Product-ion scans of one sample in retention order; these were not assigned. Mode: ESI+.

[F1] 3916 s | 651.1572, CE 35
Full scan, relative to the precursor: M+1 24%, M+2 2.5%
Peak m/z: 271.072; 519.191; 520.145; 272.059; 565.100; 619.338; 633.410; 566.173; 433.246
relative abundance: 100; 54; 41; 37; 7; 7; 5; 4; 4

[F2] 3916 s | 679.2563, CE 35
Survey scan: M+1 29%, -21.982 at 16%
Peak m/z: 661.410; 646.214; 647.346; 660.710; 359.174; 495.203; 327.160; 271.239; 629.158; 643.455; 493.435; 304.089; 662.312; 331.235; 525.518; 575.113; 642.359; 635.272; 603.344; 342.026; 619.471; 376.977; 509.269; 513.355; 617.305; 557.258; 613.290; 297.306; 636.079; 604.835; 644.179; 527.174; 563.136; 653.721; 361.278; 587.226
relative abundance: 100; 65; 65; 42; 34; 32; 29; 26; 17; 13; 10; 10; 10; 10; 10; 10; 10; 10; 8; 8; 8; 8; 8; 7; 7; 7; 7; 7; 7; 6; 6; 6; 5; 5; 5; 5

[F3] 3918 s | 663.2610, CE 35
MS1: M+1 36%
Peak m/z: 631.241; 630.436; 587.497; 305.227; 645.341; 603.489
relative abundance: 100; 16; 11; 5; 4; 3

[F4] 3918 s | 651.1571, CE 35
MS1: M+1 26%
Peak m/z: 271.082; 519.218; 618.263; 565.143; 433.096; 475.227
relative abundance: 100; 64; 12; 8; 5; 4

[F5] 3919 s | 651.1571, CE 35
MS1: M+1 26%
Peak m/z: 271.082; 519.163; 520.125; 272.166; 565.071; 566.143; 633.410; 434.146; 433.135; 403.237
relative abundance: 100; 61; 42; 41; 7; 4; 4; 4; 4; 4

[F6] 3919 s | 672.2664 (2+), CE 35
Peak m/z: 631.372; 663.269; 630.468; 662.358; 646.853; 647.460; 653.515; 654.307; 640.409; 632.562; 509.153; 639.333; 305.116; 851.860; 634.473; 966.997; 648.189
relative abundance: 100; 47; 35; 34; 13; 9; 9; 9; 7; 7; 7; 5; 5; 4; 4; 3; 3

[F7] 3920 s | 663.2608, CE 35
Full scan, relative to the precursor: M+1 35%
Peak m/z: 631.162; 587.452; 645.425; 305.138
relative abundance: 100; 10; 4; 4

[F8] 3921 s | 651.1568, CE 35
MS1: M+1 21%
Peak m/z: 271.083; 519.133; 565.126; 433.114; 618.333
relative abundance: 100; 66; 6; 6; 6

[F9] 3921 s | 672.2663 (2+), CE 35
Peak m/z: 631.231; 647.226; 663.225; 662.263; 630.268; 653.555; 632.337; 305.298; 639.648
relative abundance: 100; 43; 39; 30; 18; 5; 4; 4; 4

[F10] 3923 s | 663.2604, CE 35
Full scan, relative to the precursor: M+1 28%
Peak m/z: 631.151; 587.488; 305.111; 645.518; 603.462
relative abundance: 100; 8; 4; 4; 3

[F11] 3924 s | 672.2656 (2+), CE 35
Peak m/z: 631.453; 663.329; 662.266; 647.366; 630.583; 646.699; 653.958; 632.342; 649.079; 716.357; 645.630; 636.657; 509.392; 640.355; 633.436
relative abundance: 100; 35; 35; 28; 27; 17; 10; 5; 5; 4; 4; 4; 4; 3; 3

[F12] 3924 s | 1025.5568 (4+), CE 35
Peak m/z: 1118.527; 1060.660; 1146.550; 1108.787; 989.165; 1147.306; 932.469; 810.155; 1003.875; 1431.016; 958.492; 751.770; 989.957; 1175.484; 1351.062; 1204.752; 560.625; 1255.849; 620.502; 1113.545; 1203.922; 1059.608; 822.304; 930.603; 456.268; 1286.547; 586.735; 1046.270; 707.591; 1008.531; 765.381; 1119.153; 980.932; 903.363; 931.782; 904.627
relative abundance: 100; 81; 75; 74; 70; 64; 48; 44; 43; 41; 36; 36; 34; 31; 29; 29; 27; 27; 24; 24; 23; 22; 22; 21; 21; 20; 20; 19; 19; 17; 17; 16; 16; 15; 15; 15

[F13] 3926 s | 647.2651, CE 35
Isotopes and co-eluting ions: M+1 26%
Peak m/z: 615.268; 493.266; 629.269; 481.328
relative abundance: 100; 4; 4; 3

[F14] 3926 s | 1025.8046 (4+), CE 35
Peak m/z: 1118.067; 1147.259; 932.089; 990.028; 1175.147; 1118.776; 1204.761; 846.254; 1109.020; 874.965; 1001.365; 1187.125; 1284.365; 903.723; 838.194; 1145.827; 1052.213; 757.426; 995.255; 1192.376; 1298.338; 793.062; 1176.297; 954.147; 989.281; 943.184; 801.221; 1156.086; 888.391; 1061.496; 1099.743; 980.271; 810.282; 1157.653; 1483.898; 1301.811
relative abundance: 100; 70; 42; 36; 35; 34; 31; 26; 25; 24; 22; 21; 21; 20; 18; 17; 16; 16; 16; 14; 14; 14; 13; 13; 13; 12; 12; 12; 11; 11; 11; 11; 11; 9; 8; 8

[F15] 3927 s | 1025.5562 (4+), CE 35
Peak m/z: 1004.370; 1117.775; 932.253; 1289.222; 1175.224; 1046.141; 1118.508; 1146.973; 843.545; 1096.401; 994.463; 1261.172; 770.464; 1002.701; 874.786; 966.862; 837.473; 985.298; 461.216; 752.142; 1007.237; 1284.080; 989.110; 501.366; 904.027; 756.703; 997.279; 1203.308; 941.368; 1011.885; 1576.643; 933.254; 1290.113; 701.572; 971.468; 1176.528
relative abundance: 100; 99; 97; 86; 59; 51; 42; 40; 38; 25; 24; 22; 22; 20; 20; 19; 18; 18; 17; 17; 16; 16; 16; 16; 16; 15; 15; 15; 15; 15; 14; 14; 13; 12; 12; 12

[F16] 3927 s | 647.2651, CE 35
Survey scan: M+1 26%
Peak m/z: 616.320; 615.298; 630.360; 493.344; 481.282; 494.204
relative abundance: 100; 86; 5; 5; 4; 3

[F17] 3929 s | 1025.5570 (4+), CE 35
Peak m/z: 1146.565; 1315.761; 1174.883; 1107.687; 903.072; 1117.542; 1113.678; 1203.585; 841.201; 839.687; 1147.571; 932.323; 1061.308; 1064.638; 827.965; 631.223; 1520.586; 865.200; 988.605; 679.056; 1231.561; 1381.657; 837.565; 627.630; 1118.667; 865.812; 1386.309; 1119.413; 723.036; 1096.400; 1268.684; 1004.450; 1086.771; 777.546; 862.736; 1556.767
relative abundance: 100; 84; 77; 65; 62; 61; 52; 48; 48; 48; 47; 44; 44; 42; 40; 40; 40; 40; 39; 37; 36; 29; 28; 26; 26; 23; 22; 22; 21; 21; 18; 18; 18; 17; 17; 14

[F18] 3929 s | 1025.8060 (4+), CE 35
Peak m/z: 1109.330; 1118.569; 1146.960; 1204.750; 1061.091; 989.728; 1117.547; 832.472; 988.686; 932.780; 932.136; 1004.092; 1096.708; 1240.446; 1289.972; 846.367; 845.512; 1207.152; 1283.917; 954.060; 1176.495; 1203.477; 1003.354; 1061.804; 1046.753; 1007.404; 1051.540; 902.739; 945.935; 789.400; 863.589; 1261.166; 1291.415; 1519.482; 950.982; 1149.180
relative abundance: 100; 94; 62; 55; 52; 47; 47; 47; 46; 36; 31; 30; 28; 27; 26; 24; 24; 23; 20; 20; 19; 19; 19; 17; 17; 16; 15; 14; 14; 13; 12; 12; 12; 11; 11; 11

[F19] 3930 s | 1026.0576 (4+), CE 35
Peak m/z: 1118.367; 903.466; 989.453; 1061.655; 932.554; 1060.767; 1205.081; 1204.303; 1004.152; 1147.954; 990.467; 933.247; 1284.628; 1138.228; 905.014; 1007.564; 760.535; 837.868; 836.352; 1146.592; 955.320; 1205.920; 829.010; 748.558; 1044.395; 1148.690; 1062.540; 995.143; 1047.543; 846.437; 863.810; 1046.231; 1241.922; 967.828; 1429.645; 934.735
relative abundance: 100; 62; 58; 55; 47; 28; 27; 27; 24; 20; 20; 19; 18; 15; 14; 13; 13; 11; 10; 10; 9; 9; 9; 8; 8; 8; 7; 7; 7; 7; 7; 7; 7; 7; 6; 6

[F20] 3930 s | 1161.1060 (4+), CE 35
Peak m/z: 1349.793; 972.889; 1348.879; 937.153; 1435.259; 1385.535; 1435.876; 1384.611; 887.430; 973.780; 837.456; 1485.652; 1542.969; 1436.526; 886.715; 1386.339; 878.485; 771.615; 695.590; 1486.474; 1541.981; 888.209; 780.038; 630.135; 1484.935; 1434.569; 836.126; 1373.362; 1626.709; 781.054; 873.021; 1437.267; 922.966; 938.000; 969.645; 949.827
relative abundance: 100; 55; 40; 35; 33; 33; 27; 22; 20; 19; 18; 17; 15; 14; 13; 11; 10; 10; 9; 8; 8; 7; 7; 7; 7; 7; 6; 6; 5; 5; 5; 5; 5; 5; 4; 4

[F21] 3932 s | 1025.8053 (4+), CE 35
Peak m/z: 1061.617; 988.856; 1117.934; 1118.708; 1147.155; 1009.482; 932.317; 1204.798; 1046.260; 1290.715; 1004.393; 788.631; 1203.964; 1175.683; 865.827; 789.369; 837.724; 1262.029; 1283.679; 1284.450; 928.054; 812.795; 1003.471; 1096.216; 1174.752; 1241.264; 810.615; 989.686; 1028.264; 902.742; 1109.565; 801.979; 1240.228; 593.357; 1052.214; 1119.564
relative abundance: 100; 83; 71; 69; 62; 52; 51; 47; 47; 38; 36; 30; 29; 24; 24; 22; 21; 21; 20; 20; 18; 18; 17; 16; 15; 15; 15; 14; 13; 13; 12; 10; 10; 10; 10; 10

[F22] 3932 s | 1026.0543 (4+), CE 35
Peak m/z: 1118.318; 931.868; 989.156; 932.938; 1204.386; 1061.404; 1004.326; 1147.732; 989.970; 875.256; 1147.040; 1060.604; 1119.057; 866.231; 1176.050; 863.375; 903.541; 837.595; 1108.879; 1007.303; 846.550; 1062.134; 1285.071; 937.436; 1046.796; 722.439; 814.047; 1291.093; 892.486; 946.305; 1205.235; 678.441; 1240.853; 1098.048; 929.636; 1109.669
relative abundance: 100; 63; 61; 42; 35; 34; 33; 32; 31; 24; 23; 23; 22; 16; 16; 15; 15; 14; 14; 14; 14; 13; 11; 11; 11; 11; 10; 10; 10; 9; 9; 9; 9; 8; 8; 8

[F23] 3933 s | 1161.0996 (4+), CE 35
Peak m/z: 1349.035; 1349.967; 973.020; 1435.525; 887.076; 1385.801; 1384.887; 937.600; 1485.316; 1543.026; 973.960; 1486.646; 837.468; 1436.340; 1434.643; 872.499; 888.133; 936.814; 1692.532; 836.634; 1542.215; 779.982; 1365.463; 1627.512; 780.968; 859.262; 665.570; 922.604; 923.284; 722.461; 695.521; 950.118; 1386.650; 771.488; 949.045; 827.560
relative abundance: 100; 95; 63; 55; 49; 40; 35; 32; 31; 26; 17; 17; 16; 14; 14; 14; 14; 11; 10; 10; 9; 8; 8; 7; 7; 6; 6; 6; 6; 6; 6; 6; 5; 5; 5; 5

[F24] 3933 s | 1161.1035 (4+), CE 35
Peak m/z: 1349.434; 1348.643; 972.770; 1385.117; 886.652; 1485.914; 1435.920; 837.208; 1435.194; 1484.706; 1350.346; 887.441; 936.862; 1385.996; 828.178; 770.454; 974.118; 1434.464; 779.664; 772.705; 973.489; 1542.866; 1206.854; 1425.022; 877.959; 923.342; 937.658; 780.703; 713.951; 1372.953; 915.662; 866.432; 1487.031; 879.050; 684.760; 1628.154
relative abundance: 100; 86; 47; 31; 29; 25; 23; 22; 20; 18; 18; 18; 17; 16; 16; 15; 15; 14; 14; 13; 12; 12; 11; 10; 9; 9; 9; 8; 8; 8; 8; 8; 7; 7; 7; 6

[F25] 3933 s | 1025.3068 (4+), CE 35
Peak m/z: 932.260; 988.786; 1175.381; 1046.361; 1373.411; 1202.917; 837.449; 1003.745; 894.620; 879.586; 1061.584; 1006.597; 312.309; 347.062; 533.489; 938.308; 1070.583; 1334.332; 1118.715; 1051.658; 862.706; 989.713; 1004.612; 970.915; 986.889; 755.455; 1458.361
relative abundance: 100; 94; 90; 84; 79; 79; 69; 54; 50; 47; 46; 42; 42; 42; 41; 40; 37; 37; 32; 27; 27; 27; 24; 21; 20; 19; 16

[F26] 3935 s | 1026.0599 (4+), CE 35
Peak m/z: 932.435; 1118.666; 1205.083; 1117.879; 1204.263; 903.218; 989.507; 1290.559; 1004.355; 1061.457; 954.682; 1147.580; 845.997; 1109.220; 1046.683; 933.377; 1285.112; 1175.911; 1261.197; 1148.219; 809.444; 990.368; 875.273; 837.373; 1052.405; 1005.200; 1096.131; 836.483; 765.932; 1205.811; 1119.617; 1000.999; 959.218; 1144.670; 760.850; 1240.743
relative abundance: 100; 81; 68; 66; 63; 59; 54; 48; 45; 44; 43; 41; 31; 31; 28; 25; 24; 23; 22; 20; 19; 19; 18; 15; 14; 13; 13; 12; 12; 11; 11; 10; 10; 10; 10; 9

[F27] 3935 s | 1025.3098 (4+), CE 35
Peak m/z: 1117.359; 1187.874; 1203.773; 1006.593; 1009.556; 800.698; 1003.742; 928.788; 954.685; 921.004; 844.436; 1087.789; 845.857; 545.660; 988.878; 1273.087; 1057.777; 1252.710; 862.998; 1008.432; 819.685; 1046.203; 1007.624; 1255.413; 1435.317; 793.572; 933.830; 1547.710; 766.870
relative abundance: 100; 85; 85; 83; 80; 73; 65; 50; 43; 43; 41; 41; 40; 38; 35; 35; 33; 33; 30; 28; 28; 28; 28; 27; 25; 24; 20; 20; 18

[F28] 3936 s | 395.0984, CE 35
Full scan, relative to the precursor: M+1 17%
Peak m/z: 146.973; 377.368; 376.360; 291.075; 358.745; 118.974; 213.091
relative abundance: 100; 49; 16; 15; 6; 4; 3

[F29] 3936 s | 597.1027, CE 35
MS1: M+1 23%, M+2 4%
Peak m/z: 553.307; 578.702; 579.434; 433.140; 565.440; 516.351; 547.858; 511.070; 496.497; 517.601; 569.740; 566.055; 560.453; 549.397; 513.485; 302.177; 425.486; 541.471; 588.662; 536.554; 523.371; 280.929; 497.602; 539.545; 556.610; 561.206; 300.893; 272.336; 531.389; 407.401; 451.302; 285.324; 491.330
relative abundance: 100; 79; 69; 47; 41; 36; 34; 31; 24; 22; 21; 21; 19; 18; 18; 18; 16; 15; 14; 14; 13; 13; 12; 12; 11; 11; 10; 8; 8; 8; 8; 7; 7

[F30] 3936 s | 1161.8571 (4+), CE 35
Peak m/z: 1349.303; 1350.042; 937.418; 972.802; 1435.445; 973.637; 1485.476; 1385.016; 886.841; 1385.770; 1348.501; 887.530; 1436.327; 780.298; 837.099; 1542.193; 1434.635; 1486.229; 695.153; 1350.749; 1560.882; 1543.029; 830.395; 949.803; 1141.383; 879.927; 836.477; 1389.034; 723.150; 1373.913; 949.025; 809.172; 1484.856; 842.944; 1627.521; 1134.583
relative abundance: 100; 95; 69; 53; 51; 50; 49; 48; 42; 38; 36; 34; 33; 32; 20; 17; 16; 16; 11; 10; 9; 9; 8; 8; 8; 8; 8; 8; 7; 7; 7; 7; 7; 6; 6; 5

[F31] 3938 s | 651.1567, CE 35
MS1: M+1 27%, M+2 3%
Peak m/z: 271.049; 519.159; 520.227; 272.118; 565.184; 433.167; 475.183
relative abundance: 100; 58; 29; 28; 7; 6; 3

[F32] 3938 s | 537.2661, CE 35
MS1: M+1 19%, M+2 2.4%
Peak m/z: 373.340; 355.275; 391.245; 519.265
relative abundance: 100; 9; 6; 4

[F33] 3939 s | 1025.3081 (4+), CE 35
Peak m/z: 1117.132; 1060.447; 1285.250; 1263.426; 1118.541; 1147.071; 903.745; 1241.211; 1001.029; 1115.601; 988.858; 1061.443; 806.821; 1502.995; 933.107; 1363.207; 989.520; 949.655; 883.418; 971.417
relative abundance: 100; 58; 33; 32; 30; 28; 24; 24; 23; 19; 17; 16; 15; 14; 14; 14; 13; 12; 10; 10

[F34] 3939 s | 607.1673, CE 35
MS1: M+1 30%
Peak m/z: 271.083; 475.225; 589.329; 588.438; 403.308
relative abundance: 100; 70; 7; 4; 3

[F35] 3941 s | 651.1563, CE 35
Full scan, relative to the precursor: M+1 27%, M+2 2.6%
Peak m/z: 271.113; 519.132; 433.178; 565.211; 475.211
relative abundance: 100; 63; 5; 5; 3

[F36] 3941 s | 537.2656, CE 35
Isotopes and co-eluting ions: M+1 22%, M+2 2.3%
Peak m/z: 373.368; 355.329; 372.681; 391.351; 519.307
relative abundance: 100; 8; 6; 5; 3

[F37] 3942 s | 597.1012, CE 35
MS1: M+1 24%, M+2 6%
Peak m/z: 553.209; 579.463; 433.192; 389.007; 520.752; 578.181; 535.178; 511.371; 576.666; 302.353; 417.053; 435.067; 551.474; 363.108; 303.145; 368.179; 348.259; 301.309; 560.494; 510.087; 516.328; 574.872; 409.064; 552.272; 425.455; 461.461; 464.087; 555.486; 512.341; 460.374; 408.186; 231.179; 271.192; 508.664; 263.331; 455.474
relative abundance: 100; 62; 40; 29; 19; 19; 17; 17; 17; 16; 16; 15; 15; 14; 14; 14; 14; 14; 12; 12; 12; 11; 11; 11; 11; 11; 10; 10; 9; 9; 8; 8; 8; 8; 8; 7

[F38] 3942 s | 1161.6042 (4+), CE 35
Peak m/z: 1349.527; 1435.483; 972.838; 1485.310; 1348.483; 937.486; 886.865; 836.763; 1385.442; 973.469; 923.000; 936.308; 916.309; 1384.674; 887.674; 1626.842; 1692.246; 927.914; 1372.936; 974.103; 657.156; 1230.001; 949.729; 837.389; 1599.024; 828.337; 880.657; 1628.158; 907.016; 781.238; 1386.250; 879.751; 685.308; 782.370; 801.844; 791.263
relative abundance: 100; 38; 31; 30; 28; 24; 22; 21; 20; 17; 16; 15; 15; 14; 13; 11; 10; 8; 8; 8; 8; 7; 7; 7; 6; 5; 5; 5; 5; 4; 4; 4; 4; 4; 4; 4

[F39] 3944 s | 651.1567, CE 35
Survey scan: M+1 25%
Peak m/z: 271.112; 519.238; 433.150; 565.153; 475.288
relative abundance: 100; 59; 5; 5; 4

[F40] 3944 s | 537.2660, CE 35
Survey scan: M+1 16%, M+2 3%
Peak m/z: 373.232; 355.265; 519.300; 391.326
relative abundance: 100; 8; 5; 3

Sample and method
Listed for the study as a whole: Petroselinum crispum, blank sample
Acquired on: LTQ-FT (Thermo Fisher Scientific)
Sample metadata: treatment: cultivation shelf grown, 15N labeled; cultivar: Paramount; tissue: shoot; organism: Petroselinum crispum
Dataset: LC-MS analysis of parsley
